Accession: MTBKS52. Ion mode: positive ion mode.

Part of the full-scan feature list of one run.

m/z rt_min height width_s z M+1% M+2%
265.960 17.54 8.2e1 7 - - -
536.502 17.54 8.0e1 6 - - -
624.627 17.55 8.4e1 12 - - -
590.548 17.55 9.1e1 10 1 50 -
616.567 17.55 7.6e1 17 1 51 -
596.595 17.56 7.8e1 5 - - -
634.862 17.62 1.4e2 11 1 16 -
362.921 17.63 1.4e2 8 - - -
226.948 17.64 3.3e2 16 - - -
158.962 17.64 1.6e2 19 - - -
770.837 17.64 1.5e2 8 - - -
906.811 17.64 1.1e2 8 - - -
702.853 17.65 1.6e2 10 - - -
838.822 17.65 1.4e2 9 - - -
974.800 17.65 9.7e1 7 - - -
430.907 17.66 2.6e2 12 - - -
566.878 17.66 1.5e2 10 - - -
1110.767 17.66 7.5e1 9 1 31 -
580.573 17.66 8.9e1 6 - - -
638.634 17.66 7.1e1 5 - - -
362.918 17.67 1.4e2 6 - - -
498.892 17.67 1.2e2 12 - - -
650.648 17.67 7.9e1 3 - - -
265.961 17.69 8.9e1 10 - - -
580.563 17.71 1.0e2 7 - - -
536.504 17.71 7.9e1 10 1 57 -
676.658 17.71 7.9e1 16 - - -
618.585 17.72 9.3e1 14 - - -
606.584 17.72 1.1e2 6 - - -
634.619 17.73 1.1e2 11 - - -
636.626 17.73 1.0e2 24 - - -
632.603 17.73 9.1e1 5 - - -
604.569 17.74 1.0e2 23 - - -
596.595 17.74 8.9e1 10 - - -
610.612 17.74 8.7e1 7 - - -
624.620 17.75 9.6e1 9 - - -
580.569 17.76 1.2e2 6 - - -
632.596 17.76 9.3e1 4 1 54 -
568.569 17.76 9.2e1 16 - - -
582.577 17.77 9.6e1 11 1 42 -
540.538 17.77 9.1e1 10 - - -
590.551 17.77 8.8e1 7 - - -
588.536 17.77 7.8e1 15 - - -
562.520 17.77 7.8e1 8 - - -
576.537 17.78 9.1e1 4 - - -
662.642 17.78 8.5e1 3 - - -
574.516 17.78 7.2e1 4 - - -
144.979 17.79 2.8e2 15 - - -
664.660 17.79 8.5e1 11 - - -
146.978 17.80 1.9e2 10 - - -
103.955 17.80 1.3e2 8 - - -
490.806 17.81 5.2e2 2 - - -
486.815 17.81 3.1e2 4 - - -
105.958 17.81 1.2e2 4 - - -
487.812 17.81 1.1e2 2 - - -
527.844 17.81 1.1e2 3 - - -
149.951 17.82 4.2e2 2 - - -
151.948 17.82 2.9e2 3 - - -
153.949 17.82 2.2e2 3 - - -
102.506 17.82 1.1e2 2 - - -
302.887 17.82 1.0e2 3 - - -
254.857 17.82 8.6e1 2 - - -
182.964 17.83 3.3e2 2 - - -
304.881 17.83 9.6e1 3 - - -
138.974 17.83 8.8e1 3 - - -
243.882 17.83 7.7e1 3 - - -
453.780 17.83 1.9e2 2 - - -
201.971 17.83 7.2e1 4 - - -
258.874 17.84 1.8e2 3 1 30 -
270.886 17.84 1.2e2 5 - - -
111.980 17.84 1.1e2 4 - - -
158.955 17.87 4.6e2 4 - - -
241.881 17.88 3.6e2 6 1 26 -
282.907 17.88 7.3e1 4 - - -
131.929 17.88 1.8e2 3 - - -
133.925 17.88 7.4e1 4 - - -
199.974 17.90 1.8e2 3 - - -
275.883 17.90 1.7e2 4 - - -
112.956 17.90 7.6e1 14 - - -
128.949 17.92 2.4e2 15 1 11 -
110.015 17.93 2.4e2 15 - - -
258.879 17.93 1.8e2 6 1 22 -
154.986 17.93 1.7e2 14 - - -
246.858 17.93 8.3e1 10 - - -
159.964 17.93 7.7e1 27 - - -
114.964 17.93 7.6e1 19 - - -
141.954 17.94 6.1e2 50 - - -
158.957 17.94 4.4e2 13 - - -
182.978 17.94 2.1e2 9 - - -
111.975 17.94 1.4e2 9 - - -
147.966 17.94 7.5e1 12 - - -
130.964 17.95 2.5e2 21 - - -
234.943 17.99 1.5e2 10 - - -
334.867 18.00 7.8e1 10 - - -
113.958 18.02 6.1e2 29 - - -
193.917 18.02 1.4e2 15 - - -
182.980 18.05 1.2e2 12 - - -
258.881 18.07 1.2e2 7 - - -
111.972 18.10 7.3e1 9 - - -
246.861 18.12 1.0e2 4 - - -
